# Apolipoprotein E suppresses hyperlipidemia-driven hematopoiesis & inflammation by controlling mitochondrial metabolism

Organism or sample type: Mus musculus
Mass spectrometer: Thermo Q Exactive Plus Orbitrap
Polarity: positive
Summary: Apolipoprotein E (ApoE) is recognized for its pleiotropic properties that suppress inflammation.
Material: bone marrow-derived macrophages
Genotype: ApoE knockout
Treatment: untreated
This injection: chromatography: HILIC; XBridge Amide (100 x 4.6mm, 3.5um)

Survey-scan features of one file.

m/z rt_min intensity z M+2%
173.092 7.67 1.1e5 - -
418.553 7.67 1.1e5 - -
79.671 7.67 1.0e5 - -
78.784 7.67 1.0e5 - -
79.894 7.67 7.0e4 - -
189.087 7.67 6.9e4 - -
470.558 7.67 6.1e4 - -
552.560 7.67 6.1e4 - -
78.563 7.67 3.9e4 - -
130.050 7.70 1.0e6 - -
148.060 7.70 7.6e5 - -
147.076 7.70 6.6e5 - -
171.076 7.70 2.9e5 - -
159.076 7.70 1.5e5 - -
268.104 7.70 1.1e5 - -
174.076 7.70 1.0e5 - -
114.055 7.70 8.9e4 - -
197.092 7.70 7.0e4 - -
146.027 7.70 6.7e4 - -
103.955 7.70 6.2e4 - -
136.062 7.73 4.1e5 - -
144.065 7.73 2.6e5 - -
159.065 7.73 1.0e5 - -
159.092 7.73 9.1e4 - -
124.039 7.73 7.8e4 - -
134.027 7.76 1.1e6 - -
253.128 7.76 7.0e5 - -
128.071 7.76 5.9e5 - -
275.110 7.76 5.1e5 - -
189.058 7.76 4.4e5 - -
217.082 7.76 3.7e5 - -
112.050 7.76 3.3e5 - -
158.081 7.76 2.6e5 - -
292.175 7.76 1.8e5 - -
151.096 7.76 1.5e5 - -
131.081 7.76 1.4e5 - -
232.154 7.76 1.3e5 - -
140.070 7.76 1.2e5 - -
162.112 7.76 1.1e5 - -
180.102 7.76 1.1e5 - -
424.153 7.76 1.1e5 - -
244.118 7.76 9.8e4 - -
246.170 7.76 6.5e4 - -
213.123 7.76 5.7e4 - -
244.093 7.79 9.9e5 - -
130.086 7.79 4.3e5 - -
172.097 7.79 3.4e5 - -
290.196 7.79 2.8e5 - -
132.092 7.79 2.5e5 - -
152.070 7.79 2.3e5 - -
295.151 7.79 2.1e5 - -
67.042 7.79 1.9e5 - -
297.130 7.79 1.6e5 - -
210.079 7.79 1.6e5 - -
202.118 7.79 1.4e5 - -
276.180 7.79 1.3e5 - -
188.092 7.79 1.3e5 - -
155.070 7.79 1.3e5 - -
155.129 7.79 1.2e5 - -
272.185 7.79 1.2e5 - -
348.201 7.79 1.2e5 - -
228.196 7.79 1.0e5 - -
84.081 7.79 1.0e5 - -
200.091 7.79 9.8e4 - -
127.087 7.79 8.6e4 - -
102.091 7.79 8.3e4 - -
170.117 7.79 7.4e4 - -
156.959 7.79 7.4e4 - -
172.133 7.79 6.7e4 - -
168.065 7.79 6.1e4 - -
187.096 7.79 6.0e4 - -
133.099 7.81 7.0e5 - -
175.107 7.81 5.2e5 - -
190.107 7.81 4.8e5 - -
247.058 7.81 4.6e5 - -
202.107 7.81 3.9e5 - -
170.129 7.81 3.1e5 - -
243.134 7.81 3.0e5 - -
120.102 7.81 2.8e5 - -
324.091 7.81 2.4e5 - -
142.086 7.81 2.1e5 - -
351.212 7.81 1.9e5 - -
184.096 7.81 1.8e5 - -
195.122 7.81 1.6e5 - -
232.118 7.81 1.5e5 - -
312.155 7.81 1.4e5 - -
120.066 7.81 1.4e5 - -
260.160 7.81 1.2e5 - -
196.097 7.81 1.2e5 - -
248.170 7.81 1.0e5 - -
188.128 7.81 9.3e4 - -
250.180 7.81 9.2e4 - -
392.075 7.81 8.8e4 - -
160.042 7.81 7.6e4 - -
156.102 7.81 7.5e4 - -
251.185 7.81 7.0e4 - -
82.065 7.81 5.8e4 - -
90.091 7.84 8.3e5 - -
309.126 7.84 8.3e5 - -
132.108 7.84 5.5e5 - -
160.097 7.84 3.8e5 - -
198.010 7.84 3.6e5 - -
132.094 7.84 3.4e5 - -
132.047 7.84 3.0e5 - -
237.087 7.84 2.6e5 - -
69.070 7.84 1.7e5 - -
204.123 7.84 1.4e5 - -
199.107 7.84 1.3e5 - -
156.984 7.84 1.3e5 - -
76.039 7.84 1.2e5 - -
189.123 7.84 1.0e5 - -
132.069 7.84 1.0e5 - -
408.179 7.84 8.7e4 - -
225.189 7.84 7.8e4 - -
204.086 7.84 7.3e4 - -
256.175 7.84 7.2e4 - -
212.149 7.84 6.2e4 - -
96.055 7.84 6.0e4 - -
135.003 7.87 3.2e5 - -
150.977 7.87 2.9e5 - -
132.083 7.87 2.8e5 - -
255.119 7.87 2.7e5 - -
132.157 7.87 2.4e5 - -
104.082 7.87 2.4e5 - -
271.096 7.87 2.3e5 - -
129.066 7.87 1.7e5 - -
413.053 7.87 1.2e5 - -
211.984 7.87 1.0e5 - -
117.102 7.87 1.0e5 - -
274.113 7.87 8.3e4 - -
91.058 7.87 7.6e4 - -
168.960 7.87 7.1e4 - -
203.139 7.87 6.0e4 - -
375.098 7.90 5.4e5 1 -
391.072 7.90 4.1e5 - -
310.131 7.90 3.0e5 - -
132.119 7.90 2.8e5 - -
186.087 7.90 2.0e5 - -
132.112 7.90 1.9e5 - -
100.076 7.90 1.7e5 - -
424.199 7.90 1.4e5 - -
289.070 7.90 9.1e4 - -
84.057 7.90 8.5e4 - -
244.190 7.90 7.5e4 - -
254.961 7.90 5.5e4 - -
206.077 7.92 7.6e5 - -
199.039 7.92 4.0e5 - -
337.142 7.92 3.3e5 - -
410.137 7.92 2.6e5 - -
201.073 7.92 2.1e5 - -
132.086 7.92 1.8e5 - -
266.105 7.92 1.6e5 - -
196.118 7.92 1.5e5 - -
364.142 7.92 1.4e5 - -
374.227 7.92 1.4e5 - -
213.934 7.92 1.3e5 - -
495.236 7.92 1.2e5 - -
397.199 7.92 1.2e5 - -
139.018 7.92 1.1e5 - -
198.052 7.92 1.0e5 - -
260.052 7.92 9.3e4 - -
176.092 7.92 8.9e4 - -
120.056 7.92 8.2e4 - -
397.079 7.92 8.0e4 - -
381.168 7.92 8.0e4 - -
446.134 7.92 7.2e4 - -
126.077 7.92 7.2e4 - -
186.112 7.92 6.6e4 - -
110.071 7.92 6.4e4 - -
225.072 7.95 6.0e5 - -
184.045 7.95 2.7e5 - -
176.065 7.95 2.1e5 - -
192.039 7.95 2.0e5 - -
288.087 7.95 1.6e5 - -
304.211 7.95 1.5e5 - -
132.122 7.95 1.4e5 - -
226.971 7.95 1.2e5 - -
108.068 7.95 1.2e5 - -
227.069 7.95 9.6e4 - -
229.154 7.95 9.4e4 - -
318.191 7.95 8.7e4 - -
200.164 7.95 6.7e4 - -
193.118 7.95 6.6e4 - -
300.201 7.95 6.2e4 - -
154.215 7.95 5.0e4 - -
114.066 7.98 8.1e5 - -
140.002 7.98 5.5e5 - -
104.070 7.98 5.2e5 - -
166.051 7.98 3.3e5 - -
114.893 7.98 3.1e5 - -
304.061 7.98 1.9e5 - -
224.088 7.98 1.7e5 - -
121.974 7.98 1.6e5 - -
226.047 7.98 1.2e5 - -
100.112 7.98 1.1e5 - -
221.092 7.98 1.1e5 - -
386.123 7.98 1.1e5 - -
244.079 7.98 1.1e5 - -
283.115 7.98 8.6e4 - -
259.165 7.98 7.9e4 - -
199.001 8.01 1.1e6 - -
186.058 8.01 8.7e5 - -
247.166 8.01 7.4e5 - -
183.061 8.01 6.1e5 1 -
106.086 8.01 4.7e5 - -
200.996 8.01 4.6e5 - -
281.089 8.01 4.3e5 - -
80.948 8.01 4.1e5 - -
146.081 8.01 4.0e5 - -
199.999 8.01 3.2e5 - -
98.919 8.01 3.2e5 - -
202.180 8.01 3.1e5 - -
182.102 8.01 3.0e5 - -
145.108 8.01 2.3e5 - -
290.196 8.01 2.2e5 - -
359.124 8.01 2.0e5 - -
331.060 8.01 2.0e5 - -
278.105 8.01 2.0e5 - -
224.094 8.01 1.8e5 - -
402.097 8.01 1.8e5 - -
134.081 8.01 1.5e5 - -
240.065 8.01 1.4e5 - -
185.021 8.01 1.4e5 - -
208.075 8.01 1.2e5 - -
132.077 8.01 1.2e5 - -
238.987 8.01 1.2e5 - -
265.116 8.01 1.2e5 - -
150.112 8.01 1.2e5 - -
211.273 8.01 1.2e5 - -
315.086 8.01 1.1e5 - -
305.045 8.01 9.4e4 - -
175.001 8.01 9.4e4 - -
211.012 8.01 9.0e4 - -
141.066 8.01 8.4e4 - -
138.066 8.01 8.3e4 - -
194.078 8.01 8.2e4 - -
239.977 8.01 8.0e4 - -
212.103 8.01 7.6e4 - -
190.144 8.01 7.4e4 - -
295.131 8.01 7.3e4 - -
274.164 8.01 7.0e4 - -
127.050 8.01 7.0e4 - -
112.896 8.04 1.1e6 - -
203.031 8.04 1.1e6 - -
156.042 8.04 1.0e6 - -
222.005 8.04 9.9e5 1 -
168.063 8.04 5.4e5 - -
76.076 8.04 3.3e5 - -
184.037 8.04 2.2e5 - -
150.052 8.04 2.1e5 - -
278.955 8.04 2.1e5 - -
194.102 8.04 2.0e5 - -
151.058 8.04 1.9e5 - -
113.107 8.04 1.8e5 - -
150.051 8.04 1.6e5 - -
165.076 8.04 1.4e5 - -
82.945 8.04 1.3e5 - -
158.165 8.04 1.2e5 - -
210.052 8.04 1.1e5 - -
232.049 8.04 1.0e5 - -
197.960 8.04 1.0e5 - -
129.138 8.04 9.6e4 - -
294.172 8.04 7.5e4 - -
323.040 8.04 7.4e4 - -
150.067 8.04 7.3e4 - -
297.991 8.04 6.6e4 - -
79.992 8.04 4.7e4 - -
146.019 8.07 5.7e5 - -
206.027 8.07 2.2e5 - -
180.978 8.07 1.5e5 - -
155.118 8.07 1.5e5 - -
260.044 8.07 1.3e5 - -
247.004 8.07 1.3e5 - -
262.981 8.07 1.2e5 - -
262.978 8.07 9.4e4 - -
170.854 8.07 9.0e4 - -
137.948 8.07 8.6e4 - -
339.017 8.07 7.5e4 - -
248.026 8.07 6.5e4 - -
263.031 8.07 6.5e4 - -
254.031 8.07 5.8e4 - -
180.099 8.07 5.5e4 - -
267.954 8.07 5.3e4 - -
186.995 8.09 3.1e5 - -
150.065 8.09 2.3e5 - -
165.013 8.09 1.7e5 - -
180.987 8.09 1.5e5 - -
61.029 8.09 1.4e5 - -
124.024 8.09 9.1e4 - -
123.971 8.09 5.9e4 - -
154.880 8.09 5.8e4 - -
282.026 8.09 5.4e4 - -
104.053 8.12 3.6e5 - -
194.022 8.12 2.8e5 - -
284.972 8.12 8.3e4 - -
276.180 8.12 7.1e4 - -
234.917 8.12 6.8e4 - -
251.185 8.12 6.0e4 - -
117.074 8.12 5.2e4 - -
194.117 8.15 8.8e5 - -
328.139 8.15 6.1e5 1 -
258.170 8.15 4.8e5 - -
209.996 8.15 3.4e5 - -
102.055 8.15 2.9e5 - -
152.062 8.15 1.4e5 - -
69.045 8.15 1.2e5 - -
375.249 8.15 1.1e5 - -
225.970 8.15 9.4e4 - -
162.076 8.15 8.4e4 - -
217.104 8.15 8.3e4 - -
230.810 8.15 5.2e4 - -
118.081 8.18 8.7e5 - -
101.071 8.18 7.4e5 - -
402.211 8.18 3.4e5 1 -
118.080 8.18 2.9e5 - -
246.206 8.18 2.1e5 - -
440.148 8.18 1.6e5 - -
346.331 8.18 1.1e5 - -
125.071 8.18 1.1e5 - -
116.107 8.18 1.0e5 - -
153.063 8.18 7.5e4 - -
180.105 8.18 5.2e4 - -
246.784 8.18 5.1e4 - -
178.086 8.21 5.1e5 - -
162.112 8.21 3.8e5 - -
124.087 8.21 2.9e5 - -
273.121 8.21 2.8e5 - -
181.094 8.21 1.4e5 - -
129.102 8.21 1.2e5 - -
158.154 8.21 1.2e5 - -
130.097 8.21 1.1e5 - -
279.191 8.21 1.1e5 - -
231.145 8.21 9.8e4 - -
111.092 8.21 8.1e4 - -
250.180 8.21 7.7e4 - -
134.071 8.21 6.1e4 - -
245.115 8.21 5.1e4 - -
118.091 8.24 9.7e5 1 44
118.082 8.24 9.1e5 - -
118.094 8.24 1.7e5 - -
134.111 8.24 9.3e4 - -
222.149 8.26 2.5e5 - -
134.123 8.26 1.6e5 - -
118.132 8.26 1.4e5 - -
118.096 8.26 1.1e5 - -
118.075 8.26 9.4e4 - -
118.114 8.26 6.6e4 - -
229.141 8.26 5.9e4 - -
228.813 8.26 5.0e4 - -
123.055 8.29 4.3e5 - -
221.186 8.29 3.0e5 - -
202.155 8.29 1.6e5 - -
156.099 8.29 1.2e5 - -
83.063 8.29 9.0e4 - -
367.149 8.29 6.1e4 - -
104.111 8.32 2.5e5 - -
104.110 8.32 2.2e5 - -
176.131 8.32 2.0e5 - -
148.114 8.32 1.9e5 - -
134.122 8.32 1.1e5 - -
117.113 8.35 2.7e5 - -
104.103 8.35 2.1e5 - -
155.087 8.35 1.0e5 - -
144.138 8.35 9.4e4 - -
135.115 8.35 5.1e4 - -
207.159 8.37 4.5e5 - -
153.090 8.37 3.1e5 - -
236.164 8.37 1.9e5 - -
182.088 8.37 1.9e5 - -
279.038 8.37 1.5e5 - -
301.186 8.37 1.1e5 - -
320.065 8.37 1.0e5 - -
422.195 8.37 1.0e5 - -
187.126 8.37 9.5e4 - -
132.097 8.37 9.3e4 - -
245.124 8.37 6.0e4 - -
267.228 8.40 1.7e5 - -
351.158 8.40 1.2e5 - -
263.061 8.40 1.1e5 - -
219.026 8.40 1.1e5 - -
196.108 8.40 1.0e5 - -
324.158 8.40 7.3e4 - -
157.097 8.40 5.3e4 - -
408.179 8.40 5.1e4 - -
204.107 8.43 2.0e5 - -
204.228 8.43 1.4e5 - -
211.273 8.43 9.0e4 - -
77.071 8.43 8.4e4 - -
218.034 8.43 8.3e4 - -
138.055 8.46 7.8e5 - -
223.107 8.46 4.5e5 - -
182.073 8.46 3.9e5 - -
226.044 8.46 3.6e5 - -
147.044 8.46 3.1e5 - -
177.135 8.46 2.4e5 - -
481.174 8.46 1.0e5 - -
240.028 8.46 9.7e4 - -
217.118 8.46 9.0e4 - -
279.093 8.46 8.1e4 - -
179.028 8.46 7.2e4 - -
